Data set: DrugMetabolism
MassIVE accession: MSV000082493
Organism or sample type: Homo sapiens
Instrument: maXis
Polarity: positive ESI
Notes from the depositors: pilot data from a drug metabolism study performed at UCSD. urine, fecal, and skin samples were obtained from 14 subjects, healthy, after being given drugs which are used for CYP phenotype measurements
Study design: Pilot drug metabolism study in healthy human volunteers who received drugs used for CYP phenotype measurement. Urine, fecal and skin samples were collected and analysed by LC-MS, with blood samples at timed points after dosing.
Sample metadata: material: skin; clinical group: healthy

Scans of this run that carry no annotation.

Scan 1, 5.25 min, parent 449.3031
{449.305, 100}
{369.298, 63}
{370.303, 17}
{447.294, 17}
{387.327, 10}
{411.368, 8}
{429.350, 8}
{405.284, 8}
{85.100, 7}
{235.157, 6}

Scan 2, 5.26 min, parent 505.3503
{505.352, 100}
{503.330, 3}
{188.112, 3}
{503.381, 3}
{323.853, 2}
{467.370, 2}
{502.363, 2}
{124.076, 2}
{345.068, 2}
{227.094, 2}

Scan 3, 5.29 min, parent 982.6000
{982.594, 100}
{133.083, 12}
{221.139, 11}
{980.629, 11}
{265.161, 10}
{254.139, 9}
{177.112, 9}
{980.839, 9}
{89.056, 8}
{188.101, 8}

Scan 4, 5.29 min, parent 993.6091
{993.603, 100}
{992.108, 22}
{601.317, 21}
{89.055, 9}
{133.083, 9}
{221.135, 7}
{982.365, 7}
{413.326, 7}
{188.100, 7}
{177.111, 6}

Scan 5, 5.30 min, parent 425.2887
{425.287, 100}
{81.066, 2}
{423.271, 1}
{393.354, 1}
{210.156, 1}
{389.243, 1}
{97.096, 1}
{181.082, 1}
{309.245, 1}
{367.182, 1}

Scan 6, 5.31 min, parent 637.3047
{637.305, 100}
{581.243, 62}
{89.055, 50}
{133.082, 48}
{166.090, 40}
{124.078, 39}
{210.115, 39}
{177.109, 33}
{155.097, 25}
{188.103, 22}

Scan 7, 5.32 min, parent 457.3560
{457.351, 100}
{421.348, 10}
{439.360, 7}
{455.354, 3}
{440.358, 3}
{422.355, 2}
{187.148, 2}
{423.354, 1}
{175.148, 1}
{441.366, 1}

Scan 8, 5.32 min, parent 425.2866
{425.288, 100}
{423.286, 8}
{187.145, 6}
{423.358, 5}
{409.346, 4}
{411.332, 4}
{423.400, 4}
{251.054, 4}
{349.189, 4}
{329.151, 3}

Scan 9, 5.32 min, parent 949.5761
{949.578, 100}
{601.310, 49}
{602.312, 17}
{133.084, 12}
{947.599, 11}
{177.108, 11}
{485.316, 10}
{603.318, 10}
{117.087, 9}
{166.088, 9}

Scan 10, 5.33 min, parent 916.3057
{916.305, 100}
{601.315, 20}
{177.108, 11}
{133.084, 11}
{89.056, 10}
{602.311, 9}
{124.078, 8}
{914.568, 7}
{243.157, 6}
{913.546, 6}

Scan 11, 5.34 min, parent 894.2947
{894.292, 100}
{177.111, 12}
{89.056, 11}
{891.597, 11}
{265.163, 10}
{133.081, 9}
{232.130, 9}
{892.570, 9}
{117.089, 7}
{358.262, 6}

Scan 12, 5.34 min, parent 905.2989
{905.297, 100}
{133.082, 7}
{903.617, 6}
{117.085, 6}
{87.040, 6}
{901.587, 6}
{89.057, 5}
{902.571, 5}
{903.074, 4}
{903.544, 4}

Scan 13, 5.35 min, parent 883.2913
{883.290, 100}
{133.084, 20}
{177.110, 13}
{221.139, 10}
{358.275, 9}
{880.598, 7}
{87.041, 6}
{239.150, 5}
{559.299, 5}
{879.576, 5}

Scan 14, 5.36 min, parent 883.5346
{883.535, 100}
{881.804, 9}
{221.142, 8}
{177.112, 8}
{89.055, 7}
{881.547, 5}
{133.082, 5}
{124.077, 5}
{879.540, 5}
{872.279, 4}

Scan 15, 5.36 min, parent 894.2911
{894.295, 100}
{850.766, 21}
{891.610, 19}
{892.587, 17}
{133.082, 17}
{891.545, 17}
{892.063, 13}
{146.092, 12}
{371.210, 12}
{347.186, 11}

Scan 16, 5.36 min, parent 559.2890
{559.287, 100}
{539.385, 8}
{89.052, 6}
{124.078, 5}
{557.424, 5}
{115.072, 4}
{254.146, 4}
{556.393, 3}
{102.064, 3}
{251.137, 3}

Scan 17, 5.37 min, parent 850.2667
{850.267, 100}
{177.110, 18}
{848.526, 16}
{847.556, 11}
{133.084, 11}
{847.519, 11}
{221.139, 10}
{846.572, 9}
{839.257, 9}
{848.583, 8}

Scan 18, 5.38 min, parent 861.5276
{861.523, 100}
{221.143, 20}
{859.535, 14}
{858.607, 12}
{782.503, 12}
{828.497, 12}
{857.586, 12}
{334.920, 11}
{859.611, 11}
{166.086, 10}

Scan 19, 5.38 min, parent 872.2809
{872.282, 100}
{559.290, 45}
{133.084, 29}
{869.551, 29}
{868.601, 23}
{870.682, 18}
{869.602, 15}
{870.611, 14}
{190.117, 14}
{828.260, 13}

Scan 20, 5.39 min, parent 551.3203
{551.320, 100}
{549.369, 7}
{549.304, 5}
{548.364, 4}
{477.240, 3}
{209.121, 3}
{451.304, 3}
{133.079, 3}
{495.248, 2}
{269.215, 2}

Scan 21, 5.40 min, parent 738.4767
{738.473, 100}
{736.498, 10}
{735.503, 8}
{735.992, 6}
{337.106, 5}
{574.473, 4}
{735.418, 4}
{133.082, 3}
{736.550, 3}
{221.136, 3}

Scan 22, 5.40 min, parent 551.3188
{551.321, 100}
{549.377, 19}
{548.363, 9}
{549.299, 8}
{377.330, 6}
{477.240, 5}
{518.185, 4}
{89.055, 4}
{366.125, 4}
{480.313, 4}

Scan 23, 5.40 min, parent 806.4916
{806.490, 100}
{803.510, 24}
{804.548, 12}
{254.142, 11}
{133.082, 9}
{804.024, 9}
{89.054, 9}
{738.981, 7}
{804.742, 7}
{802.068, 6}

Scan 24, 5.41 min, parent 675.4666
{675.464, 100}
{365.137, 31}
{337.103, 21}
{673.460, 10}
{672.431, 6}
{672.475, 5}
{133.085, 4}
{366.139, 4}
{672.935, 4}
{640.581, 4}

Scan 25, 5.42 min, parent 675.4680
{675.463, 100}
{672.431, 48}
{365.136, 36}
{672.933, 30}
{673.432, 23}
{337.100, 17}
{673.493, 13}
{673.940, 5}
{177.111, 4}
{133.083, 4}

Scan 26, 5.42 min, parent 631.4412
{631.441, 100}
{629.454, 14}
{233.152, 3}
{195.145, 3}
{628.404, 3}
{309.173, 2}
{628.454, 2}
{225.072, 2}
{89.055, 2}
{133.086, 2}

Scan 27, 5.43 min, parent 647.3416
{647.342, 100}
{337.104, 23}
{645.439, 4}
{527.393, 4}
{89.055, 3}
{133.076, 2}
{644.429, 2}
{265.156, 1}
{634.166, 1}
{205.123, 1}

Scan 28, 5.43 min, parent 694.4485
{694.447, 100}
{691.497, 63}
{691.367, 55}
{692.497, 37}
{692.376, 21}
{691.970, 7}
{337.106, 6}
{421.248, 3}
{185.115, 3}
{377.194, 3}

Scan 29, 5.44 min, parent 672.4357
{672.438, 100}
{670.460, 7}
{669.958, 5}
{177.110, 3}
{669.416, 2}
{669.525, 2}
{669.447, 2}
{589.438, 2}
{590.423, 2}
{232.127, 2}

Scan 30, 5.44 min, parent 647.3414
{647.341, 100}
{337.105, 14}
{645.438, 4}
{177.112, 2}
{133.082, 2}
{644.480, 2}
{338.107, 2}
{144.073, 1}
{527.400, 1}
{254.149, 1}

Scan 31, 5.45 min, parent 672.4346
{672.434, 100}
{589.429, 18}
{590.440, 9}
{669.964, 8}
{670.462, 8}
{669.505, 6}
{669.441, 5}
{651.608, 4}
{177.115, 3}
{616.164, 3}

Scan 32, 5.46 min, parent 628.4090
{628.410, 100}
{545.403, 18}
{626.434, 7}
{546.408, 7}
{625.932, 6}
{617.913, 3}
{625.441, 3}
{133.082, 2}
{625.037, 2}
{177.108, 2}

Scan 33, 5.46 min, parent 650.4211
{647.341, 100}
{650.422, 45}
{337.105, 45}
{648.344, 39}
{647.464, 26}
{648.470, 16}
{338.106, 6}
{527.396, 5}

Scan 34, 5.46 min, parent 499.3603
{499.361, 100}
{497.384, 6}
{497.353, 4}
{497.281, 4}
{313.276, 4}
{305.248, 2}
{279.232, 2}
{439.325, 2}
{496.356, 1}
{329.253, 1}

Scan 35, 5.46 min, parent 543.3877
{543.390, 100}
{541.394, 19}
{540.400, 8}
{540.357, 7}
{361.184, 6}
{541.245, 5}
{431.360, 4}
{541.461, 4}
{155.104, 4}
{273.256, 4}

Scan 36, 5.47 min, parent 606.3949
{606.394, 100}
{603.443, 51}
{604.450, 27}
{603.312, 4}
{604.312, 3}
{177.110, 2}
{603.916, 2}
{595.922, 2}
{603.369, 2}
{133.082, 2}

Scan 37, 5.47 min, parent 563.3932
{207.134, 100}
{560.416, 86}
{563.393, 80}
{267.159, 41}
{561.425, 30}
{298.136, 28}
{207.097, 23}
{208.140, 22}
{124.048, 19}
{251.125, 17}

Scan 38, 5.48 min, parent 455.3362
{455.337, 100}
{437.347, 9}
{453.331, 7}
{452.322, 4}
{125.096, 3}
{95.080, 3}
{205.152, 3}
{217.191, 3}
{175.138, 2}
{438.337, 2}

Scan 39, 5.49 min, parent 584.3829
{584.383, 100}
{582.389, 3}
{581.908, 2}
{210.117, 2}
{188.101, 2}
{177.112, 2}
{133.086, 2}
{573.394, 1}
{573.909, 1}
{558.018, 1}

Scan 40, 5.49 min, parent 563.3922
{207.134, 100}
{298.138, 33}
{560.420, 32}
{267.157, 25}
{207.102, 25}
{251.126, 22}
{266.145, 21}
{561.421, 19}
{165.085, 17}
{249.145, 16}

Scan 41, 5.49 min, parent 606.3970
{606.396, 100}
{603.440, 32}
{604.446, 21}
{603.327, 12}
{135.113, 7}
{247.130, 6}
{133.083, 5}
{309.276, 5}
{604.318, 4}
{409.339, 4}

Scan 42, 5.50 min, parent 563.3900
{207.134, 100}
{251.124, 35}
{265.252, 33}
{298.138, 30}
{207.099, 29}
{267.154, 29}
{266.152, 14}
{283.263, 14}
{561.419, 12}
{208.136, 10}

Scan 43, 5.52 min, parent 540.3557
{540.355, 100}
{497.280, 19}
{537.378, 5}
{538.393, 4}
{498.285, 3}
{335.266, 3}
{537.277, 2}
{498.237, 2}
{537.875, 2}
{210.117, 2}

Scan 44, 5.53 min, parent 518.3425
{518.342, 100}
{516.357, 9}
{515.376, 6}
{309.284, 5}
{133.084, 3}
{501.384, 3}
{293.204, 3}
{395.705, 2}
{117.071, 2}
{184.216, 2}

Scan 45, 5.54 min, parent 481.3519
{481.353, 100}
{479.337, 6}
{478.374, 5}
{397.328, 4}
{93.064, 4}
{465.389, 3}
{223.119, 3}
{463.373, 3}
{464.376, 3}
{133.084, 2}

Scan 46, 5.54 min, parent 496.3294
{496.329, 100}
{493.336, 6}
{494.570, 6}
{183.172, 4}
{493.271, 4}
{181.081, 4}
{494.351, 4}
{258.054, 3}
{295.231, 3}
{133.084, 3}

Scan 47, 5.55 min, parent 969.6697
{969.667, 100}
{966.683, 11}
{965.673, 9}
{89.057, 7}
{967.223, 7}
{967.648, 6}
{233.172, 6}
{419.050, 6}
{475.318, 5}
{173.117, 5}

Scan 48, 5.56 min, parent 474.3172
{474.317, 100}
{363.177, 56}
{307.109, 34}
{455.369, 33}
{419.236, 31}
{364.174, 21}
{471.346, 16}
{217.133, 14}
{239.238, 12}
{420.239, 11}

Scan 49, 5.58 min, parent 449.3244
{449.322, 100}
{447.375, 11}
{447.303, 8}
{447.350, 8}
{399.372, 7}
{429.359, 7}
{435.114, 7}
{81.063, 6}
{429.402, 5}
{413.340, 5}

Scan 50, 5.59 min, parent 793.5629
{793.565, 100}
{789.551, 7}
{790.567, 6}
{337.106, 5}
{338.106, 4}
{791.538, 4}
{184.069, 2}
{133.092, 2}
{281.256, 2}
{671.424, 2}

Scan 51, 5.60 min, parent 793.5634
{793.564, 100}
{337.105, 8}
{791.576, 7}
{789.576, 6}
{184.073, 5}
{790.531, 5}
{790.603, 5}
{450.339, 3}
{477.386, 3}
{514.351, 3}

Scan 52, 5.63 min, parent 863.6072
{863.609, 100}
{861.604, 5}
{860.591, 4}
{860.645, 4}
{860.928, 3}
{861.259, 3}
{549.394, 2}
{280.829, 2}
{861.510, 2}
{221.143, 2}

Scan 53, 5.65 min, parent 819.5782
{819.580, 100}
{817.547, 6}
{337.103, 4}
{816.554, 2}
{217.101, 2}
{815.385, 2}
{815.591, 2}
{219.038, 2}
{375.208, 2}
{403.202, 1}

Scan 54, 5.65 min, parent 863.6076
{863.606, 100}
{861.594, 17}
{860.927, 11}
{860.628, 7}
{337.108, 7}
{859.646, 7}
{859.588, 7}
{325.166, 6}
{861.491, 5}
{549.361, 5}

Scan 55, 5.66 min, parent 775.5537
{775.554, 100}
{773.519, 3}
{438.289, 2}
{771.538, 1}
{773.360, 1}
{772.525, 1}
{306.208, 1}
{467.304, 1}
{526.352, 1}
{337.104, 1}

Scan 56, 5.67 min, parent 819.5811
{819.577, 100}
{817.519, 18}
{815.518, 7}
{365.133, 7}
{356.062, 6}
{337.109, 6}
{815.621, 6}
{817.923, 6}
{443.292, 5}
{297.189, 5}

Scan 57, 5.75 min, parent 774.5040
{774.502, 100}
{772.526, 9}
{772.018, 7}
{459.323, 6}
{199.127, 2}
{460.324, 2}
{133.083, 2}
{337.101, 2}
{166.088, 2}
{177.109, 1}

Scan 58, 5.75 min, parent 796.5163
{796.515, 100}
{337.104, 10}
{794.038, 10}
{794.540, 5}
{365.143, 4}
{188.102, 3}
{764.002, 3}
{133.083, 3}
{752.986, 3}
{233.177, 3}

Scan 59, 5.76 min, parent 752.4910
{752.488, 100}
{750.011, 6}
{750.514, 5}
{133.082, 2}
{177.111, 2}
{188.099, 1}
{742.005, 1}
{89.056, 1}
{423.343, 1}
{175.090, 1}

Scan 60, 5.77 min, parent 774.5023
{774.503, 100}
{772.524, 10}
{772.028, 8}
{337.108, 3}
{232.129, 3}
{459.323, 2}
{177.108, 2}
{741.495, 2}
{89.058, 2}
{771.477, 2}
